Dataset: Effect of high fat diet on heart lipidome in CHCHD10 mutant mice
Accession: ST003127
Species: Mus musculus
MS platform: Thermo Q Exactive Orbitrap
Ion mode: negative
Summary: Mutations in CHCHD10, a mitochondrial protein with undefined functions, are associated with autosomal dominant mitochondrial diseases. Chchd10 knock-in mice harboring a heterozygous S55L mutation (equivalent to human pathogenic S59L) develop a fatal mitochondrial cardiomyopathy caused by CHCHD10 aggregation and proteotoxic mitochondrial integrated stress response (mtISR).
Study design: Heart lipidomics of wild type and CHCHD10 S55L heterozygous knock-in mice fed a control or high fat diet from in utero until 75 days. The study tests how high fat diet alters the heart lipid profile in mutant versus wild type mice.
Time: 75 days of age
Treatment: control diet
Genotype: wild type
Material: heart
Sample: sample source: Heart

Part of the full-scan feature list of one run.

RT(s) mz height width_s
1134 850.5013 5.0e5 13
1134 765.9693 4.6e5 6
1134 216.2167 1.9e5 10
1134 216.2113 1.4e5 10
1134 215.4634 8.7e4 7
1134 215.4677 7.9e4 13
1134 205.1547 7.0e4 11
1134 220.4056 6.9e4 11
1135 1526.1155 3.4e5 15
1135 950.6044 2.6e5 16
1135 1528.1238 2.1e5 13
1135 303.2327 1.8e5 6
1135 220.1546 1.8e5 10
1135 914.4723 1.7e5 11
1135 854.5498 8.7e4 6
1135 283.2639 7.3e4 10
1136 916.6031 3.1e5 7
1136 864.5159 2.9e5 17
1136 824.4982 1.8e5 17
1137 880.5369 4.4e5 14
1137 953.6227 2.9e5 17
1137 822.5935 2.1e5 10
1137 971.5176 1.5e5 8
1138 1540.1335 2.5e5 9
1138 861.5474 1.8e5 13
1140 796.5803 3.7e5 8
1140 915.5981 3.5e5 10
1141 834.6013 5.6e5 10
1141 848.5831 1.6e5 10
1141 772.5931 1.3e5 8
1141 761.5318 9.8e4 13
1141 863.6007 9.2e4 8
1141 1262.8216 8.7e4 9
1142 846.5778 4.0e5 10
1142 860.5432 3.7e5 10
1142 851.5169 3.3e5 7
1142 902.5132 2.0e5 18
1142 964.5713 1.9e5 10
1142 1591.1510 1.4e5 5
1142 1513.1567 1.3e5 5
1142 821.6393 1.2e5 5
1142 822.5668 8.6e4 6
1142 951.6070 8.3e4 5
1143 873.6000 4.2e5 9
1143 922.5820 1.6e5 7
1143 846.6160 1.3e5 7
1143 851.5645 1.0e5 6
1143 312.1719 1.0e5 7
1143 887.5723 9.8e4 9
1143 865.5217 7.9e4 6
1144 936.5942 1.7e5 6
1144 1584.9385 1.6e5 6
1144 729.5883 1.4e5 7
1144 815.5999 1.4e5 5
1144 824.5824 1.0e5 6
1144 593.5333 7.6e4 20
1144 701.5128 6.1e4 6
1145 888.6258 2.7e5 10
1145 878.5178 1.5e5 5
1145 1533.0751 1.1e5 6
1145 709.5521 9.3e4 12
1145 650.9507 8.3e4 12
1146 894.6225 5.6e5 10
1146 1555.1515 3.2e5 6
1146 864.5761 2.5e5 9
1146 771.5726 1.4e5 9
1146 826.4982 1.3e5 8
1146 827.5132 1.3e5 13
1146 249.9780 1.2e5 7
1146 929.6237 1.1e5 5
1146 242.1761 6.7e4 10
1148 1525.0870 7.2e4 8
1149 1586.1520 3.5e5 12
1149 1280.0528 2.1e5 7
1149 1585.1363 1.6e5 10
1149 1558.9240 1.2e5 7
1149 889.6294 1.2e5 7
1149 309.1709 4.7e4 18
1150 536.5032 5.1e5 8
1150 1576.1103 3.9e5 7
1150 1540.0713 3.7e5 6
1150 1494.0948 3.2e5 9
1150 567.5115 2.5e5 9
1150 775.1255 2.5e5 12
1150 592.5298 2.5e5 21
1150 1548.0931 2.0e5 10
1150 774.4084 1.8e5 7
1150 726.5448 1.5e5 12
1150 632.8854 1.3e5 6
1151 650.4983 5.6e5 12
1151 858.5051 3.6e5 10
1151 773.9817 2.7e5 10
1151 961.4791 2.7e5 12
1151 1560.1339 2.5e5 10
1151 905.5042 2.1e5 12
1151 210.3879 1.1e5 10
1151 221.1544 1.1e5 15
1151 689.0070 6.5e4 21
1152 874.4736 2.6e5 9
1152 1549.0862 1.5e5 9
1152 1535.1135 1.4e5 8
1152 813.5373 1.1e5 15
1153 1566.0888 5.8e5 13
1153 1572.0759 5.4e5 10
1153 1580.1043 5.4e5 8
1153 712.5277 4.2e5 10
1153 775.1097 3.1e5 14
1153 1556.1070 2.6e5 9
1153 297.1528 2.0e5 38
1153 576.5428 1.9e5 17
1153 888.5276 1.6e5 9
1153 922.4751 1.3e5 7
1153 210.3828 8.5e4 12
1154 818.5324 5.0e5 12
1154 840.5751 3.6e5 15
1154 961.6264 3.3e5 9
1154 866.5886 2.6e5 21
1154 1584.1282 1.6e5 13
1154 966.5731 1.5e5 8
1154 651.9490 8.3e4 6
1156 859.5222 4.8e5 16
1156 904.5053 3.7e5 14
1156 634.8809 1.9e5 32
1156 796.5886 1.3e5 6
1156 952.4291 8.4e4 9
1157 910.5231 2.9e5 14
1157 932.6381 2.8e5 7
1157 676.5130 2.2e5 7
1157 832.5013 1.8e5 14
1157 1259.7521 1.3e5 8
1157 948.5988 9.2e4 5
1157 730.5741 7.7e4 6
1158 872.5945 3.6e5 9
1158 822.6025 2.6e5 10
1158 1133.7069 1.2e5 14
1158 562.5203 1.1e5 6
1158 723.5134 8.6e4 5
1158 897.5945 6.5e4 7
1159 899.6130 4.8e5 7
1159 598.4984 4.8e5 8
1159 866.6297 4.7e5 10
1159 219.0146 1.6e5 205
1159 976.6435 1.3e5 13
1160 924.5977 1.6e5 14
1160 887.5669 1.3e5 8
1160 630.5146 1.2e5 12
1160 481.3325 7.9e4 22
1161 980.4944 1.5e5 10
1161 1266.9833 1.4e5 6
1161 233.1543 1.2e5 10
1163 1209.7355 4.9e5 26
1163 792.6756 2.8e5 10
1163 923.5148 2.4e5 13
1163 1356.0831 1.9e5 5
1163 647.5037 8.5e4 6
1164 1265.8111 4.6e5 10
1164 791.9655 3.8e5 10
1164 1537.1050 2.8e5 9
1164 473.2826 1.6e5 31
1164 980.6442 1.5e5 12
1164 906.5342 1.2e5 7
1164 1552.1190 1.1e5 15
1164 997.5305 1.1e5 9
1164 265.1477 9.4e4 8
1165 979.4868 2.5e5 12
1165 847.5797 5.2e4 14
1166 1560.1013 5.2e5 13
1166 1584.1006 4.2e5 10
1166 793.1274 3.1e5 8
1166 890.5342 2.8e5 13
1166 940.4849 1.7e5 10
1166 1548.1241 1.6e5 9
1166 937.4818 1.5e5 18
1166 886.5571 1.5e5 13
1166 848.6188 1.1e5 10
1166 299.2589 5.4e4 12
1167 877.5301 4.9e5 13
1167 876.5172 4.5e5 13
1167 922.5132 4.0e5 12
1167 928.5324 3.4e5 13
1167 979.6378 2.6e5 9
1167 850.5112 2.2e5 12
1167 892.4820 1.5e5 10
1167 329.2483 5.0e4 10
1168 892.6054 3.1e5 12
1168 910.6458 1.4e5 9
1168 924.5216 1.1e5 10
1168 1281.8408 9.8e4 6
1168 831.5552 6.7e4 9
1169 836.5443 4.9e5 10
1169 938.4875 1.2e5 13
1169 760.5883 7.3e4 9
1169 600.8961 5.5e4 7
1171 730.5399 5.2e5 12
1171 756.5543 4.1e5 14
1171 1574.1201 1.9e5 8
1171 890.5923 1.5e5 9
1171 664.3096 1.4e5 8
1171 887.5646 8.1e4 6
1171 828.5747 7.4e4 7
1171 600.5039 6.9e4 6
1171 632.8857 6.5e4 17
1172 891.5980 4.3e5 10
1172 1520.1070 2.1e5 6
1172 848.5437 2.1e5 8
1172 1566.0776 2.0e5 5
1172 1494.0928 1.9e5 7
1172 738.5444 9.9e4 13
1172 862.5976 8.2e4 7
1172 750.0063 7.1e4 8
1172 865.5787 7.0e4 6
1172 1238.6492 6.3e4 5
1173 1533.1121 1.5e5 7
1173 1518.0893 1.2e5 8
1173 886.5184 1.1e5 7
1173 859.5288 7.0e4 7
1174 746.5503 5.6e5 9
1174 813.5406 3.1e5 9
1174 1165.9902 2.0e5 119
1174 1526.0945 1.7e5 6
1174 768.5176 1.6e5 6
1174 798.5616 9.4e4 8
1175 844.5469 5.5e5 15
1175 1528.1109 5.2e5 7
1175 1512.1368 4.4e5 7
1175 1554.1439 4.0e5 12
1175 802.5759 3.8e5 10
1175 1453.0835 1.9e5 6
1175 880.5034 1.7e5 3
1175 689.0061 9.1e4 23
1175 296.4372 7.7e4 7
1175 942.5688 7.5e4 5
1176 1594.1988 5.9e5 8
1176 870.6221 4.3e5 10
1176 1488.1390 2.9e5 7
1176 1562.1522 2.7e5 3
1176 1381.8596 2.6e5 8
1176 986.1698 1.6e5 7
1176 1380.4718 1.5e5 7
1176 1578.1485 1.4e5 22
1176 969.5865 1.3e5 14
1176 1367.9740 1.1e5 6
1176 1462.1222 9.9e4 5
1176 1380.9756 9.7e4 6
1176 745.5538 4.9e4 10
1178 916.5713 3.3e5 14
1178 825.5840 3.0e5 14
1178 832.5022 2.9e5 13
1178 946.5841 8.6e4 13
1178 294.1790 7.5e4 12
1179 208.1544 3.3e5 12
1179 729.5435 2.0e5 12
1179 831.9767 1.6e5 10
1179 973.6888 1.2e5 9
1180 840.6140 2.3e5 12
1180 962.5679 2.0e5 12
1180 833.2474 1.8e5 13
1180 208.4052 1.5e5 13
1180 831.9907 1.3e5 12
1180 1019.5400 7.6e4 10
1181 1509.1741 3.2e5 8
1181 1535.1886 2.2e5 10
1181 786.6016 1.9e5 12
1181 918.5812 1.2e5 12
1181 884.5784 1.2e5 12
1181 722.5128 8.0e4 8
1182 1551.1837 1.4e5 14
1182 1533.1731 9.0e4 8
1182 1037.5879 7.6e4 12
1183 584.5267 5.4e5 9
1183 1562.2579 4.3e5 8
1183 1355.8435 2.8e5 8
1183 888.6025 1.6e5 13
1183 200.9098 1.1e5 9
1183 980.5365 8.8e4 9
1183 988.6987 7.5e4 6
1183 204.4840 4.9e4 9
1184 703.5502 4.3e5 9
1184 866.6295 3.2e5 18
1184 601.5165 1.6e5 9
1184 1483.9079 1.3e5 7
1184 893.6122 8.3e4 14
1184 652.5140 7.2e4 7
1184 1526.1715 6.8e4 7
1184 861.5909 5.7e4 13
1184 201.1607 5.7e4 7
1186 1582.1763 4.3e5 10
1186 968.5834 1.9e5 20
1186 939.6052 1.3e5 14
1186 933.5905 9.4e4 12
1186 873.6570 5.7e4 6
1186 1572.9349 4.7e4 7
1187 1553.2010 5.1e5 7
1187 845.6330 9.1e4 14
1187 1482.9071 8.3e4 8
1187 1548.1342 7.4e4 9
1187 271.2278 5.7e4 5
1188 923.6472 2.3e5 14
1188 1514.1523 2.2e5 8
1188 886.5586 2.0e5 10
1188 1485.1751 1.9e5 8
1188 249.9781 1.6e5 22
1188 892.6065 1.5e5 16
1188 1577.1933 9.9e4 6
1188 1590.1482 9.3e4 8
1188 1557.1653 8.4e4 6
1188 1527.1788 7.7e4 8
1188 924.5301 7.2e4 8
1189 1522.1203 1.9e5 8
1189 856.5512 1.5e5 12
1189 1511.1873 1.5e5 16
1189 1537.2016 1.1e5 14
1189 1579.2172 1.1e5 7
1189 822.6257 1.0e5 17
1189 889.6083 6.7e4 15
1189 649.9533 6.3e4 5
1189 1542.1774 5.9e4 9
1190 866.5916 3.6e5 13
1190 1237.7611 3.0e5 23
1190 819.6158 1.9e5 10
1190 1233.7343 1.7e5 13
1190 848.5948 1.5e5 15
1190 1454.0972 1.3e5 8
1190 930.5466 1.1e5 10
1190 586.4965 8.1e4 9
1190 1589.2741 7.4e4 8
1190 1496.1053 6.6e4 7
1190 916.6462 5.3e4 8
1190 762.5073 5.2e4 7
1191 842.6298 2.4e5 10
1191 769.6205 2.4e5 8
1191 1263.0719 1.7e5 6
1191 614.5203 1.2e5 10
1191 1173.7367 1.1e5 10
1191 1546.1193 1.1e5 9
1191 878.5353 1.0e5 12
1191 1331.0987 8.8e4 7
1191 950.6100 8.6e4 20
1191 848.6404 8.0e4 7
1191 862.7166 6.4e4 12
1193 875.6142 3.6e5 14
1193 879.5482 1.6e5 14
1193 784.5042 8.4e4 7
1193 581.9009 7.4e4 9
1193 948.5963 7.1e4 10
1193 731.5168 5.8e4 9
1193 876.5196 5.8e4 32
1194 926.6111 4.6e5 15
1194 695.5046 4.3e5 12
1194 836.5442 3.0e5 13
1194 535.5204 2.7e5 9
1194 811.5248 2.3e5 10
1194 625.5534 1.9e5 9
1194 1238.7675 1.7e5 22
1194 722.6057 1.5e5 10
1194 862.5197 1.3e5 7
1194 869.6103 1.2e5 15
1194 994.5991 9.5e4 9
1194 1520.1061 8.1e4 9
1194 873.6575 6.7e4 9
1194 856.5065 6.7e4 9
1194 581.1653 6.2e4 6
1194 942.5850 5.2e4 7
1195 896.6397 3.4e5 10
1195 613.5162 2.7e5 14
1195 681.5218 1.5e5 9
1195 858.5329 1.4e5 33
1195 877.5334 1.3e5 10
1195 1261.7656 9.1e4 12
1195 890.6315 9.0e4 6
1195 847.6966 8.4e4 12
1195 309.1713 8.3e4 8
1195 836.6398 8.2e4 8
1195 861.7138 8.2e4 10
1195 675.5367 7.7e4 12
1195 713.5276 6.4e4 10
1195 928.5304 5.9e4 10
1195 1518.0896 5.1e4 8
1195 1347.8131 5.1e4 6
1195 801.6172 5.0e4 15
1195 631.5241 5.0e4 8
1195 663.4334 4.8e4 10
1195 407.2821 4.5e4 24
1196 722.5506 3.2e5 9
1196 628.5534 2.0e5 9
1196 645.5425 1.2e5 14
1196 853.5324 7.6e4 8
1196 920.6393 4.8e4 7
1197 870.5662 1.4e5 9
1197 862.6340 8.9e4 17
1197 1331.8210 8.2e4 8
1198 825.6052 3.3e5 9
1198 1504.1117 6.4e4 5
1198 902.5109 6.0e4 15
1198 851.5181 5.3e4 14
1198 801.5647 4.8e4 8
1198 864.5309 4.5e4 8
1199 874.5590 2.4e5 9
1199 842.5336 1.8e5 37
1199 906.5167 1.1e5 9
